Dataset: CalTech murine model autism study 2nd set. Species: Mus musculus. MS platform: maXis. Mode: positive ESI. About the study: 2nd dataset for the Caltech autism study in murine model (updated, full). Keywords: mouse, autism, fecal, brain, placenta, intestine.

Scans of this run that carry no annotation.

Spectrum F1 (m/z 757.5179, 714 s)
ProductMz = 99.0794 147.0063 184.0741 185.0795 473.3284 658.2702 683.0015 749.8353 754.0203 755.0393 755.5252 757.5199
Height = 4 2 72 4 5 3 2 3 3 8 2 100

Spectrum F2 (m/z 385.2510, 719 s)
ProductMz = 80.9438 139.1148 160.9939 175.0088 233.8921 256.8230 266.8981 270.3034 273.1231 274.1252 282.2853 294.7835 303.8427 306.9642 322.3173 327.1537 327.8149 329.8105 338.3478 339.3456 360.0715 364.9701 366.7825 379.8377 383.2766 385.2536
Height = 8 9 10 8 8 4 4 7 26 7 8 4 7 9 6 4 5 4 19 6 10 6 9 5 30 100

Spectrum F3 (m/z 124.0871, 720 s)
ProductMz = 115.9686 124.0881
Height = 7 100

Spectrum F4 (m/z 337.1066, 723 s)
ProductMz = 97.0995 143.0033 162.9064 184.8926 186.1986 213.1177 231.8816 247.2490 254.2901 254.8261 282.8993 294.9078 298.3269 306.9070 317.2044 324.2506 337.1034
Height = 24 15 29 23 25 17 11 32 16 27 13 21 30 17 13 30 100

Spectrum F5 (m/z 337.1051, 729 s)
ProductMz = 83.0515 97.0971 111.1181 133.0983 137.1012 151.1532 162.9057 221.1176 221.8776 275.9960 282.2826 298.2646 303.9170 308.9018 311.8848 319.3339 322.3242
Height = 31 46 100 48 54 35 40 54 40 23 33 33 27 54 37 33 38

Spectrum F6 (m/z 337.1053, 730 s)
ProductMz = 80.9477 99.1119 109.0949 111.1175 163.9060 221.2136 232.9890 237.0699 240.2383 255.8772 267.2751 268.2735 277.1476 295.9187 296.8947 298.2810 309.8656 311.9186 321.3200 335.1606 335.2194 335.3108 337.1047
Height = 19 19 22 45 27 27 24 15 21 14 33 16 15 12 18 16 15 16 21 23 10 18 100

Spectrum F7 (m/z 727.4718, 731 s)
ProductMz = 87.0432 145.0846 675.4537 685.4366 686.3037 686.4427 687.4436 704.4227 704.4699 704.9705 705.9677 724.1669 724.9950 725.4968 727.4734
Height = 7 2 2 52 2 28 4 2 2 2 2 2 15 10 100

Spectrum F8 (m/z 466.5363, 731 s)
ProductMz = 80.9485 117.0907 133.9731 146.9128 167.0558 184.8858 226.0355 239.0710 247.8282 250.0744 268.8152 275.1645 277.0369 284.8184 294.9055 326.9005 374.7107 386.7281 391.1425 403.7452 421.1763 422.7347 438.7153 447.8347 463.9949 464.7166 465.0007 466.5360
Height = 3 3 3 4 3 3 3 3 4 3 4 3 4 4 5 6 3 3 2 3 5 3 3 3 3 3 3 100

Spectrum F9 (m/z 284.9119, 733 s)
ProductMz = 114.0555 186.9924 193.8776 202.9774 203.8898 210.8910 219.1441 220.9990 228.8920 230.8605 231.8877 241.2340 241.8543 242.0094 243.8835 245.8792 251.9115 253.9033 258.8823 261.8628 261.8952 262.8863 262.9064 263.0498 269.9172 279.9121 280.9164 280.9651
Height = 48 35 35 52 57 85 48 43 59 52 78 37 52 54 43 35 39 57 46 48 33 50 54 57 57 100 24 50

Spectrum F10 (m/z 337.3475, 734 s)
ProductMz = 85.0965 101.0590 114.0893 123.1164 149.0737 169.0196 179.0463 199.1162 219.2099 229.0385 240.2351 242.8502 291.0674 292.9708 298.0159 302.7964 319.3490 335.1787 335.2211 337.3466
Height = 6 6 15 8 7 11 7 8 7 6 13 7 8 6 18 6 9 9 5 100

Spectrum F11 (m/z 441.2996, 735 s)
ProductMz = 82.9450 116.9778 184.0164 220.0281 223.8687 294.8100 315.0075 340.8473 352.6540 352.6867 353.1779 354.1699 354.7012 359.1385 360.6859 382.2004 389.6552 389.7087 390.1953 390.7049 391.2305 400.9998 401.2208 404.0749 435.1737 437.4015 439.4778 441.2985
Height = 5 6 7 5 6 6 7 6 7 19 5 12 5 6 10 6 7 13 9 14 5 7 11 6 5 5 8 100

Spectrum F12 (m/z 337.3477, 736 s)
ProductMz = 83.0841 85.1012 109.0737 109.1023 111.1192 138.0497 149.9604 163.0802 196.8648 200.0891 242.0885 259.0261 261.0116 276.0178 313.9019 337.3470
Height = 14 25 10 12 15 9 16 13 12 14 9 13 9 11 7 100

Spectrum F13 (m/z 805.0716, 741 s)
ProductMz = 99.0802 101.0958 115.0769 117.0911 175.1315 184.0733 186.1273 200.1286 215.1503 233.1810 235.1572 244.1691 273.1874 291.2056 302.1743 302.2076 303.2131 313.1981 331.2284 360.7472 389.2641 407.3021 505.8666 618.5237 802.2028 802.5363 802.8436 803.2413
Height = 19 37 18 100 86 94 19 18 18 21 18 82 44 32 15 44 23 19 21 21 15 25 15 15 27 22 16 28

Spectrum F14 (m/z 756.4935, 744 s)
ProductMz = 81.0314 87.0437 117.0909 175.1319 184.0731 203.1250 258.1628 263.0504 287.1846 337.1099 339.2516 422.7293 704.9831 733.4885 733.9918 734.4894 753.0319 753.5084 753.9321 754.0157 754.1472 754.4522 754.5184 756.4940
Height = 1 6 1 1 10 1 1 1 2 1 1 1 1 6 3 2 1 1 1 11 1 1 13 100

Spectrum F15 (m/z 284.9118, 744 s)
ProductMz = 85.1063 115.9613 116.9698 133.9708 135.0953 174.9618 185.8764 192.8778 197.1088 201.9744 228.8895 235.8946 238.8783 241.1015 244.0485 245.8790 251.8939 253.9032 255.1508 261.8923 262.9005 263.8967 273.9876 279.8979 280.9065 281.9060 283.1560 284.9131
Height = 40 35 32 35 47 26 22 22 29 31 35 29 69 30 21 43 22 25 23 48 26 47 58 100 58 49 23 31

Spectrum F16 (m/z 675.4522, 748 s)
ProductMz = 81.0285 90.9777 115.0744 117.0926 118.0913 145.0858 157.1231 176.1134 190.9146 214.1389 215.1676 216.1494 233.1730 264.1825 273.2026 293.2049 343.6831 383.1555 482.3735 590.6450 602.3279 631.3733 633.7001 652.9630 654.4246 672.9711 673.4604 675.4488
Height = 5 2 3 3 3 2 5 3 3 3 3 3 3 3 3 3 3 3 3 3 3 3 3 5 3 15 12 100

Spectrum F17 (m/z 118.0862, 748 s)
ProductMz = 94.9408 118.0869
Height = 6 100

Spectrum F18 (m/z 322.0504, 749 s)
ProductMz = 114.0575 193.8853 198.9719 199.0067 201.0214 206.9343 219.1614 220.0208 220.8682 228.0581 236.0180 242.8529 245.9903 247.0069 248.0136 260.0114 277.9857 278.0182 290.0237 308.0336 320.2009 320.2375 322.0490
Height = 7 9 8 7 8 10 7 8 7 11 6 5 5 7 7 15 6 16 13 25 9 14 100

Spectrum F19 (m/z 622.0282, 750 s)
ProductMz = 117.0928 175.1380 182.9675 186.9649 189.0485 190.9011 208.9102 229.9165 244.9266 245.9406 246.9238 267.9373 333.9554 345.9415 391.9651 393.9703 413.9733 417.2523 455.9629 477.9960 494.3963 539.9979 541.0071 558.0070 571.3352 619.3701 620.3703 622.0302
Height = 2 2 2 2 2 3 2 2 2 2 2 2 2 2 2 3 2 2 2 4 2 4 2 2 2 17 7 100

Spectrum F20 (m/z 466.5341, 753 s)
ProductMz = 80.9480 138.0079 162.9195 167.0604 184.0770 187.0611 225.0535 243.2922 270.9557 284.8177 285.9345 298.7688 338.1677 346.8589 349.8604 354.8383 357.7877 360.7665 383.2000 410.8223 426.6719 447.0320 463.2754 464.4463 465.0137 466.5374
Height = 3 3 4 2 3 2 2 3 2 2 3 2 2 2 2 1 2 2 1 2 2 4 3 2 2 100

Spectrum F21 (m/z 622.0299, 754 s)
ProductMz = 87.0457 200.1225 208.9611 233.1759 243.9382 245.9374 267.9402 274.9353 284.8112 287.9417 291.9345 309.9495 349.9836 352.8639 393.9746 413.9780 423.0746 469.7382 475.9940 477.9868 480.9494 540.0081 558.0075 558.3927 619.1902 619.3657 620.3744 622.0281
Height = 2 4 2 4 2 6 3 3 3 3 3 3 3 2 3 4 4 3 4 3 3 6 5 3 2 19 5 100

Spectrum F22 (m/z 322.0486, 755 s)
ProductMz = 80.9454 96.9131 186.0052 190.8906 197.9763 205.1073 213.0163 219.1396 224.1094 253.2476 259.9008 260.0116 264.9880 266.1901 267.9457 278.0174 290.0213 304.9518 308.0299 309.0443 322.0509
Height = 15 10 31 7 12 7 14 10 6 12 17 5 12 12 10 20 19 8 36 9 100

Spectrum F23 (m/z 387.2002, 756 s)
ProductMz = 90.9796 132.9886 133.1083 160.9817 162.9067 167.1849 177.1701 180.8742 184.8899 214.0644 220.8680 233.9042 244.9031 245.8091 247.1008 254.8244 294.8761 306.9651 341.2087 344.1458 345.1697 345.8809 356.8127 362.8269 367.3420 381.8195 385.2569 387.2016
Height = 7 13 6 5 11 7 12 7 6 7 6 6 8 8 11 6 6 6 11 8 7 6 6 7 6 6 48 100

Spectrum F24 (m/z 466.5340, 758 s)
ProductMz = 126.0673 163.0333 164.1512 190.9020 213.0068 229.0139 229.0705 233.7884 270.9810 282.9270 283.1747 288.9871 294.9059 302.8451 328.7741 338.3384 360.7447 363.0417 406.8462 408.1902 419.3174 422.3534 422.7361 441.7907 452.3782 463.3938 464.4555 466.5332
Height = 4 8 4 7 4 6 6 3 6 3 8 6 4 7 4 3 4 3 5 4 4 5 3 4 4 3 3 100

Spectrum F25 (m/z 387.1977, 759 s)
ProductMz = 80.9495 83.0830 107.9643 117.9557 122.0882 189.0211 217.0671 228.8924 274.9610 301.8427 311.0415 319.9201 320.8433 320.8775 327.1752 329.8219 339.3474 341.1892 343.1878 361.0977 362.7845 363.9134 385.1664 385.2569 385.2885 387.2032
Height = 9 10 13 8 7 7 8 7 8 14 5 13 11 7 8 8 6 15 7 10 10 9 10 39 33 100

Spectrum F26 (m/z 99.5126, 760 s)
ProductMz = 88.0021 91.5059 92.3417 97.0080 99.5123
Height = 35 17 6 85 100

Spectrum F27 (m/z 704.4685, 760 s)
ProductMz = 87.0411 117.0928 134.9992 152.8621 157.1254 181.0985 185.9903 206.1408 262.1794 284.7848 333.2391 370.2521 391.0019 534.0216 652.4478 652.9560 660.4453 663.4473 681.4658 682.4784 690.1141 700.9778 701.1194 701.3912 701.7931 701.9954 702.4901 704.4688
Height = 2 3 2 5 4 2 3 5 2 2 3 2 2 3 7 4 5 3 6 2 2 2 3 2 2 10 9 100

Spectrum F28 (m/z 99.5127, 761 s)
ProductMz = 88.0045 88.9977 97.0111 98.0051
Height = 63 46 100 22

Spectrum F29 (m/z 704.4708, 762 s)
ProductMz = 81.0303 99.0786 140.0751 170.9937 189.1354 233.1776 247.1684 271.8454 277.8116 285.0009 287.1994 369.9531 371.2374 505.6986 602.2054 647.7549 648.4283 653.4401 661.7865 681.9591 686.1472 700.7783 701.4116 701.4661 701.9915 702.4210 702.4903 704.4666
Height = 5 4 6 3 3 3 4 3 3 3 3 3 4 3 5 3 3 3 3 7 4 4 4 3 12 3 12 100

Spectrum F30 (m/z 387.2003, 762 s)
ProductMz = 80.9444 90.9758 100.0759 117.0275 117.9796 138.9796 162.1298 163.9639 234.8970 234.9758 284.8181 284.8581 299.8507 303.0047 320.9444 324.8267 339.3394 340.3548 341.1324 342.7722 344.2260 344.7680 356.8204 361.8159 385.2141 385.2555 385.2981 387.1970
Height = 9 5 9 5 6 6 6 5 7 6 7 9 5 6 6 6 9 7 10 6 6 7 10 15 5 27 13 100

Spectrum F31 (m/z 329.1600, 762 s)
ProductMz = 99.1011 116.9744 142.9287 162.8961 165.0890 184.8879 192.8757 211.0997 212.8830 222.8421 227.1620 245.8778 247.7600 248.8587 259.1307 262.8557 262.8897 263.8673 263.8985 265.8936 271.1164 283.1309 283.1552 284.8957 302.1850 327.1685 327.2677 329.1583
Height = 7 10 9 8 11 9 8 12 8 7 8 15 14 10 9 9 12 9 25 14 9 9 7 11 15 9 13 100

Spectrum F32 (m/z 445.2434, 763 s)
ProductMz = 80.9474 135.0040 149.0239 158.9954 162.9046 167.0020 185.0575 190.9069 210.9178 224.0650 226.0502 228.0967 279.0091 284.7656 284.8038 287.0421 309.2465 341.1917 351.8090 374.8428 378.9245 384.1650 399.2322 399.9892 442.3044 443.2948 443.3466 445.2431
Height = 24 13 12 6 12 7 10 7 14 13 15 7 12 9 11 13 8 10 10 10 10 10 30 11 9 9 21 100

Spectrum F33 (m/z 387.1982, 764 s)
ProductMz = 80.9472 83.0833 98.1052 182.9818 205.0430 217.0346 218.0625 245.1210 250.9600 251.1247 268.2492 280.7174 290.8621 339.3926 339.8946 341.1946 346.7933 348.9806 365.8078 366.9671 383.7874 383.8315 385.1908 385.2159 385.2592 385.2928 385.3978 387.1985
Height = 8 9 7 13 7 8 10 6 8 6 8 11 8 8 8 37 7 6 7 10 6 8 9 7 22 35 9 100

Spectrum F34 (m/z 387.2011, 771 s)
ProductMz = 80.9449 140.0676 164.9255 182.0694 237.1179 247.1294 284.8211 285.8008 329.3201 330.3299 339.2682 341.1893 342.1947 343.1931 349.1981 349.9342 379.8387 385.1054 385.2551 385.2908 385.3240 385.3611 385.3988 387.2013
Height = 7 8 8 9 13 11 11 5 14 6 12 8 12 10 7 6 5 8 50 33 11 7 5 100

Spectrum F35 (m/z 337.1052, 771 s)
ProductMz = 80.9497 81.0646 107.9628 115.9630 135.0016 151.1476 163.1454 184.8950 196.8638 203.0700 215.9090 219.0535 226.8829 236.9871 255.8833 265.2499 278.8665 291.1701 324.7895 335.1866 335.2238 335.3889 337.1057
Height = 10 6 8 6 8 6 7 8 7 9 8 7 5 8 11 7 5 4 5 8 6 5 100

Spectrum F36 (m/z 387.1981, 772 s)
ProductMz = 80.9458 90.9741 98.0690 162.9061 187.1312 201.0456 217.9885 222.0938 242.9441 242.9924 263.9040 301.8354 303.9018 312.2285 328.9998 329.3260 339.3578 341.1922 342.1855 342.7726 363.8072 366.1665 367.2754 384.2812 384.6819 385.2606 385.3002 387.2004
Height = 3 7 8 5 5 6 4 4 4 7 9 6 4 3 6 7 8 10 7 4 7 7 5 4 4 43 13 100

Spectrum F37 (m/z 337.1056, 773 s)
ProductMz = 80.9477 97.1029 127.0782 135.0020 149.1353 169.9781 180.9227 184.8898 192.8788 198.1169 242.8430 261.0732 286.8638 291.2608 294.9230 299.0770 310.8948 333.2938 334.8862 335.1776 337.1016
Height = 12 6 9 11 5 6 8 13 8 8 5 9 8 7 8 8 9 11 11 9 100

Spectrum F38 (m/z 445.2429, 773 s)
ProductMz = 80.9485 90.9762 145.0081 151.0029 155.0158 225.9732 241.0397 242.8557 244.8423 245.0846 260.8578 273.1662 276.8877 300.8170 316.9763 341.1878 342.1920 357.1885 384.9285 385.1685 398.7240 400.2368 402.7958 402.8631 421.9794 443.2909 443.3363 445.2368
Height = 7 13 6 12 11 6 7 6 6 6 8 7 10 10 6 11 9 8 7 9 6 9 7 8 11 11 38 100

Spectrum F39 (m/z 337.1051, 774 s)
ProductMz = 96.0913 126.0286 198.8833 208.9200 214.8667 231.0070 279.0063 279.1519 294.9027 335.1487 335.2176 335.3084 337.1031
Height = 12 13 10 15 11 6 8 8 6 8 21 7 100

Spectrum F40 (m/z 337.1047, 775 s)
ProductMz = 82.9445 115.9647 121.9950 142.9339 151.0954 190.8969 205.8864 217.0679 229.0749 261.2013 294.9109 297.3353 314.7807 319.2092 319.2367 319.2884 323.3153 324.2467 325.2205 337.1038
Height = 5 6 9 9 11 4 7 6 9 10 17 6 6 12 4 9 7 10 5 100

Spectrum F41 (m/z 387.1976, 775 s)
ProductMz = 80.9496 104.9963 165.0513 184.8949 190.8998 198.8574 215.8877 245.1134 269.0021 276.0014 282.8190 286.8039 326.9958 339.3553 341.1941 341.7994 342.1945 353.2333 354.7776 362.9293 384.9916 385.2575 385.4092 387.2025
Height = 12 9 3 7 8 7 5 4 6 6 5 6 5 6 17 5 4 4 9 4 6 47 6 100

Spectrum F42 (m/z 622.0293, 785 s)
ProductMz = 148.9388 205.1538 245.9432 249.1278 267.1847 281.9753 288.9217 325.0185 373.9669 413.9825 455.9864 456.8285 462.6547 475.9865 477.9938 516.3250 518.3051 540.0027 541.0297 542.0040 570.0297 596.6962 602.0200 618.3939 619.3664 619.8865 620.3745 622.0253
Height = 2 3 4 4 5 3 2 2 2 6 5 3 2 5 4 4 3 9 6 3 3 3 3 4 28 6 10 100

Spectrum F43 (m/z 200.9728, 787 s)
ProductMz = 80.9481 90.9776 133.9649 135.0092 135.9661 149.9500 155.9832 156.9890 159.9398 160.9436 177.9551 178.9596 179.9577 182.9588 197.9925 200.9725
Height = 9 7 11 8 11 9 18 30 9 23 8 5 13 38 10 100

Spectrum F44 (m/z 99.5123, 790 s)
ProductMz = 88.0040 89.0002 97.0095 98.0069
Height = 32 10 100 10

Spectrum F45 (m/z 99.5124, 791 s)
ProductMz = 88.0083 90.5058 97.0093 97.5081 99.5115
Height = 71 18 78 28 100

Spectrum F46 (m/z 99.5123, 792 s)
ProductMz = 79.0005 88.0044 97.0096 98.0042
Height = 8 37 100 16

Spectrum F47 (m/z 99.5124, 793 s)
ProductMz = 74.9380 88.0033 92.9483 92.9995 97.0098 98.0071
Height = 7 27 7 8 100 34

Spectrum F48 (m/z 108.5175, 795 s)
ProductMz = 77.9971 79.0000 83.9949 87.0065 88.0024 93.0227 96.0131 97.0093 97.9222 97.9476 98.0124 99.0887 100.0147
Height = 7 6 8 20 7 9 9 7 7 4 100 6 6

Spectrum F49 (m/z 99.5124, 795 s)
ProductMz = 74.9380 79.0013 87.9512 88.0033 89.0016 93.0000 95.9175 97.0096 98.0094
Height = 4 13 8 48 8 4 8 100 10

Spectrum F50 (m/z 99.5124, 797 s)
ProductMz = 87.0051 88.0042 89.0014 91.0086 92.9484 94.0037 97.0103 98.0079
Height = 6 17 13 4 7 4 100 20

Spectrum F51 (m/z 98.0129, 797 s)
ProductMz = 74.9375 78.9972 88.0042 89.0304 95.0098 98.0148
Height = 8 12 100 8 11 26
